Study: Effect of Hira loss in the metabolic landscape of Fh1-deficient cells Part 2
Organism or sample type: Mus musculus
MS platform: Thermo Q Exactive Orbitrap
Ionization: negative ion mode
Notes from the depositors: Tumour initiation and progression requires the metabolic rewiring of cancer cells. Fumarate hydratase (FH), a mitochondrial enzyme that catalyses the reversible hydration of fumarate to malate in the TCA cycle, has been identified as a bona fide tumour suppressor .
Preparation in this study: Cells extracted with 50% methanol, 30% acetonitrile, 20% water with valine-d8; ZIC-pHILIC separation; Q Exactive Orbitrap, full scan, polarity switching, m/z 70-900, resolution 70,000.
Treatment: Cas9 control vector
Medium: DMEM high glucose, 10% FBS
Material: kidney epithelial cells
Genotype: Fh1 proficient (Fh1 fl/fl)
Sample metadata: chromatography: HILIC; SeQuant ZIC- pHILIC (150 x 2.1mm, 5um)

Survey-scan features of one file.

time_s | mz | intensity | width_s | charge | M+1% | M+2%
10 | 101.061 | 8.9e6 | 4 | - | - | -
21 | 101.061 | 8.8e6 | 20 | - | - | -
29 | 101.061 | 8.8e6 | 25 | - | - | -
29 | 166.054 | 5.4e6 | 18 | - | - | -
58 | 101.061 | 8.6e6 | 14 | - | - | -
65 | 166.054 | 5.9e6 | 33 | - | - | -
70 | 885.552 | 3.1e6 | 7 | 1 | 50 | -
70 | 773.535 | 1.6e6 | 9 | 1 | 57 | 26
70 | 788.547 | 1.4e6 | 9 | 1 | 47 | -
71 | 473.283 | 7.0e6 | 9 | 1 | 32 | 5
71 | 747.520 | 2.8e6 | 10 | 1 | 70 | 25
71 | 760.516 | 1.7e6 | 9 | 1 | 43 | 21
71 | 745.504 | 1.3e6 | 9 | - | - | -
73 | 655.423 | 5.6e6 | 10 | 1 | 47 | 10
73 | 746.513 | 1.4e6 | 17 | - | - | -
75 | 846.588 | 4.1e6 | 19 | 1 | 48 | 24
75 | 844.573 | 1.8e6 | 19 | 1 | 52 | -
75 | 842.557 | 1.3e6 | 19 | 1 | 48 | -
75 | 868.573 | 1.2e6 | 19 | 1 | 49 | -
76 | 818.557 | 7.1e6 | 17 | 1 | 48 | -
76 | 325.185 | 2.4e6 | 14 | 1 | 22 | -
76 | 816.542 | 1.4e6 | 17 | 1 | 46 | -
77 | 792.541 | 8.5e6 | 19 | 1 | 48 | 14
77 | 820.572 | 6.1e6 | 19 | 1 | 46 | 13
77 | 265.148 | 4.1e6 | 10 | 1 | 12 | 5
77 | 790.525 | 3.5e6 | 19 | 1 | 46 | -
77 | 311.169 | 3.1e6 | 12 | 1 | 22 | 7
77 | 764.511 | 2.3e6 | 16 | 1 | 46 | -
78 | 283.264 | 5.1e6 | 15 | 1 | 19 | -
78 | 281.249 | 3.5e6 | 15 | 1 | 20 | -
78 | 253.218 | 1.7e6 | 14 | 1 | 18 | -
78 | 763.562 | 1.3e6 | 20 | 1 | 36 | 14
80 | 255.233 | 7.9e6 | 14 | 1 | 16 | 2
81 | 293.176 | 2.4e7 | 9 | 1 | 18 | 2
81 | 277.181 | 1.0e7 | 9 | 1 | 17 | 2
81 | 388.156 | 4.3e6 | 16 | 1 | 30 | 4
81 | 227.202 | 1.4e6 | 12 | 1 | 20 | -
82 | 395.244 | 8.4e7 | 14 | 1 | 24 | 3
82 | 309.171 | 2.9e6 | 10 | 1 | 19 | -
82 | 431.221 | 2.2e6 | 16 | 1 | 26 | -
82 | 244.138 | 1.4e6 | 7 | 1 | 18 | -
83 | 353.049 | 1.3e6 | 10 | 1 | 24 | -
85 | 393.229 | 2.5e6 | 15 | 1 | 22 | 20
85 | 253.145 | 1.7e6 | 7 | 1 | 14 | -
86 | 205.160 | 2.8e6 | 15 | 1 | 15 | -
86 | 582.342 | 1.3e6 | 14 | 1 | 34 | -
87 | 556.326 | 2.1e6 | 13 | 1 | 31 | 7
87 | 87.045 | 1.8e6 | 10 | - | - | -
87 | 121.030 | 1.2e6 | 29 | - | - | -
88 | 339.182 | 3.7e6 | 10 | 1 | 20 | -
88 | 165.041 | 2.0e6 | 9 | - | - | -
88 | 458.240 | 1.8e6 | 14 | 1 | 26 | -
91 | 221.118 | 2.8e6 | 8 | 1 | 15 | -
91 | 391.286 | 1.7e6 | 8 | 1 | 30 | -
91 | 242.176 | 1.2e6 | 6 | 1 | 14 | -
93 | 129.056 | 2.4e7 | 5 | 1 | 7 | -
93 | 237.125 | 7.1e6 | 6 | 1 | 12 | -
93 | 202.109 | 3.9e6 | 5 | - | - | -
93 | 174.059 | 2.3e6 | 4 | - | - | -
93 | 236.093 | 1.7e6 | 5 | - | - | -
95 | 183.082 | 2.2e8 | 8 | 1 | 10 | 1
95 | 182.076 | 9.1e6 | 6 | - | - | -
95 | 101.061 | 8.5e6 | 24 | - | - | -
95 | 579.334 | 2.5e6 | 6 | - | - | -
96 | 139.093 | 5.4e6 | 6 | 1 | 9 | -
96 | 367.172 | 3.7e6 | 6 | 1 | 21 | -
96 | 178.051 | 1.8e6 | 8 | - | - | -
97 | 87.045 | 1.7e6 | 20 | - | - | -
100 | 402.194 | 2.7e6 | 9 | 1 | 19 | 3
101 | 218.103 | 2.2e7 | 10 | 1 | 10 | 1
101 | 437.215 | 2.2e6 | 7 | 1 | 23 | 4
103 | 353.049 | 3.0e6 | 11 | 1 | 20 | 4
105 | 121.030 | 1.5e6 | 31 | - | - | -
106 | 91.022 | 3.5e6 | 18 | 1 | 3 | -
110 | 166.054 | 6.6e6 | 24 | - | - | -
110 | 169.098 | 1.7e6 | 25 | 1 | 9 | -
112 | 75.009 | 1.5e6 | 5 | - | - | -
113 | 129.092 | 1.5e6 | 18 | - | - | -
118 | 91.022 | 3.7e6 | 30 | - | - | -
121 | 75.009 | 6.2e7 | 8 | 1 | 2 | 1
121 | 87.045 | 1.7e6 | 15 | - | - | -
123 | 76.012 | 1.8e6 | 8 | - | - | -
128 | 75.009 | 7.9e7 | 9 | 1 | 3 | -
130 | 93.035 | 2.4e6 | 19 | - | - | -
134 | 76.012 | 2.2e6 | 8 | - | - | -
136 | 87.045 | 1.8e6 | 6 | - | - | -
137 | 75.009 | 8.0e7 | 14 | 1 | 2 | 1
137 | 221.118 | 2.0e6 | 82 | - | - | -
137 | 121.030 | 1.3e6 | 14 | - | - | -
141 | 157.123 | 3.7e6 | 28 | - | - | -
141 | 93.035 | 2.6e6 | 117 | - | - | -
142 | 101.061 | 9.5e6 | 43 | - | - | -
142 | 171.139 | 2.3e6 | 43 | - | - | -
145 | 129.092 | 1.6e6 | 58 | - | - | -
146 | 143.108 | 3.7e6 | 125 | - | - | -
147 | 91.022 | 3.6e6 | 30 | - | - | -
150 | 121.030 | 1.3e6 | 19 | - | - | -
151 | 129.056 | 2.5e6 | 10 | 1 | 6 | -
154 | 128.035 | 1.4e6 | 13 | - | - | -
155 | 792.541 | 1.2e6 | 19 | 1 | 47 | 15
156 | 166.054 | 9.6e6 | 14 | 1 | 5 | 5
157 | 237.125 | 1.8e7 | 6 | 1 | 14 | 1
157 | 556.326 | 1.8e6 | 6 | 1 | 27 | -
159 | 115.077 | 4.2e6 | 82 | - | - | -
159 | 597.306 | 1.6e6 | 5 | 1 | 29 | -
159 | 599.321 | 1.5e6 | 6 | 1 | 34 | -
159 | 171.066 | 1.2e6 | 5 | - | - | -
159 | 202.109 | 1.2e6 | 4 | - | - | -
160 | 183.082 | 5.5e8 | 5 | 1 | 10 | -
160 | 353.049 | 6.8e7 | 5 | 1 | 20 | -
160 | 182.076 | 2.1e7 | 6 | - | - | -
160 | 101.061 | 1.1e7 | 19 | - | - | -
160 | 134.047 | 8.5e6 | 5 | - | - | -
160 | 178.051 | 4.3e6 | 5 | 1 | 10 | -
160 | 100.023 | 3.2e6 | 4 | - | - | -
160 | 87.045 | 2.3e6 | 72 | - | - | -
160 | 87.009 | 2.0e6 | 6 | - | - | -
160 | 144.013 | 1.8e6 | 4 | - | - | -
160 | 117.056 | 1.8e6 | 5 | - | - | -
160 | 121.041 | 1.5e6 | 5 | - | - | -
160 | 85.030 | 1.2e6 | 7 | - | - | -
162 | 75.009 | 8.5e6 | 8 | - | - | -
164 | 168.067 | 8.6e6 | 6 | 1 | 10 | -
164 | 352.157 | 2.3e6 | 6 | 1 | 18 | -
171 | 101.061 | 9.1e6 | 9 | - | - | -
171 | 87.009 | 3.1e6 | 9 | - | - | -
176 | 101.061 | 9.2e6 | 11 | 1 | 6 | -
176 | 89.025 | 2.2e6 | 10 | - | - | -
178 | 91.022 | 3.3e6 | 17 | - | - | -
180 | 218.103 | 3.1e7 | 11 | 1 | 9 | 1
180 | 87.009 | 1.2e7 | 9 | 1 | 3 | 1
180 | 437.215 | 6.9e6 | 9 | 1 | 19 | 3
181 | 129.092 | 1.5e6 | 8 | - | - | -
187 | 89.025 | 5.4e6 | 10 | - | - | -
187 | 130.051 | 1.3e6 | 11 | 1 | 5 | -
189 | 166.054 | 6.1e6 | 13 | - | - | -
192 | 101.061 | 9.0e6 | 18 | - | - | -
194 | 91.022 | 3.3e6 | 24 | - | - | -
195 | 89.025 | 1.6e7 | 11 | - | - | -
195 | 190.072 | 2.8e6 | 11 | 1 | 7 | -
198 | 166.018 | 3.1e6 | 10 | 1 | 4 | 5
198 | 134.047 | 1.6e6 | 8 | 1 | 6 | -
202 | 129.092 | 1.5e6 | 20 | - | - | -
207 | 160.062 | 2.9e6 | 12 | 1 | 8 | 1
207 | 112.052 | 2.0e6 | 12 | 1 | 4 | -
209 | 89.024 | 7.5e7 | 4 | - | - | -
209 | 181.051 | 1.8e6 | 14 | 1 | 11 | -
210 | 89.025 | 9.4e7 | 5 | 1 | 5 | -
214 | 89.024 | 1.3e8 | 6 | 1 | 0 | 2
215 | 187.042 | 3.3e6 | 14 | 1 | 7 | -
215 | 121.030 | 1.3e6 | 17 | - | - | -
219 | 169.098 | 2.2e6 | 20 | 1 | 10 | -
219 | 147.045 | 1.8e6 | 6 | 1 | 10 | -
220 | 164.072 | 8.9e7 | 11 | 1 | 10 | -
220 | 101.061 | 9.2e6 | 21 | - | - | -
220 | 404.188 | 1.2e6 | 18 | 1 | 32 | -
220 | 170.997 | 1.2e6 | 25 | - | - | -
222 | 217.083 | 1.7e6 | 13 | 1 | 7 | 2
223 | 143.108 | 3.3e6 | 35 | - | - | -
223 | 171.139 | 2.3e6 | 15 | - | - | -
223 | 129.092 | 1.6e6 | 24 | - | - | -
225 | 89.025 | 4.6e7 | 6 | 1 | 4 | 8
227 | 135.066 | 2.1e6 | 13 | 1 | 6 | -
228 | 129.092 | 1.5e6 | 24 | - | - | -
228 | 91.040 | 1.2e6 | 8 | 1 | 4 | -
229 | 146.046 | 1.2e6 | 18 | - | - | -
234 | 166.054 | 6.1e6 | 13 | - | - | -
241 | 89.025 | 5.0e6 | 29 | - | - | -
242 | 146.966 | 2.6e6 | 15 | - | - | -
245 | 129.039 | 2.4e6 | 10 | - | - | -
246 | 131.091 | 1.7e6 | 8 | - | - | -
251 | 87.045 | 1.9e6 | 44 | - | - | -
255 | 130.087 | 7.8e7 | 16 | 1 | 7 | -
257 | 128.035 | 2.1e8 | 20 | 1 | 5 | 1
257 | 101.061 | 9.5e6 | 37 | - | - | -
257 | 257.078 | 5.7e6 | 14 | 1 | 13 | -
257 | 339.123 | 2.2e6 | 25 | 1 | 14 | 5
257 | 171.139 | 2.2e6 | 246 | - | - | -
257 | 87.045 | 1.8e6 | 14 | - | - | -
257 | 121.030 | 1.3e6 | 21 | - | - | -
258 | 217.083 | 4.9e6 | 20 | 1 | 9 | -
258 | 91.022 | 3.3e6 | 6 | - | - | -
258 | 279.060 | 2.7e6 | 23 | 1 | 13 | 2
260 | 93.035 | 2.7e6 | 11 | - | - | -
260 | 128.031 | 1.5e6 | 15 | - | - | -
260 | 128.031 | 1.2e6 | 10 | - | - | -
261 | 115.077 | 4.2e6 | 231 | 1 | 7 | -
261 | 143.108 | 3.5e6 | 34 | - | - | -
261 | 155.010 | 1.5e6 | 16 | - | - | -
262 | 111.020 | 1.5e6 | 15 | 1 | 5 | -
268 | 166.054 | 5.6e6 | 26 | - | - | -
272 | 101.061 | 9.3e6 | 15 | - | - | -
273 | 121.030 | 1.4e6 | 23 | - | - | -
277 | 98.025 | 1.4e6 | 16 | 1 | 6 | -
278 | 91.022 | 3.5e6 | 16 | - | - | -
280 | 166.054 | 6.8e6 | 30 | - | - | -
280 | 131.091 | 4.5e6 | 15 | 1 | 2 | 4
282 | 187.072 | 2.1e6 | 28 | 1 | 9 | -
283 | 146.046 | 3.6e7 | 26 | 1 | 6 | 1
283 | 101.061 | 9.1e6 | 6 | - | - | -
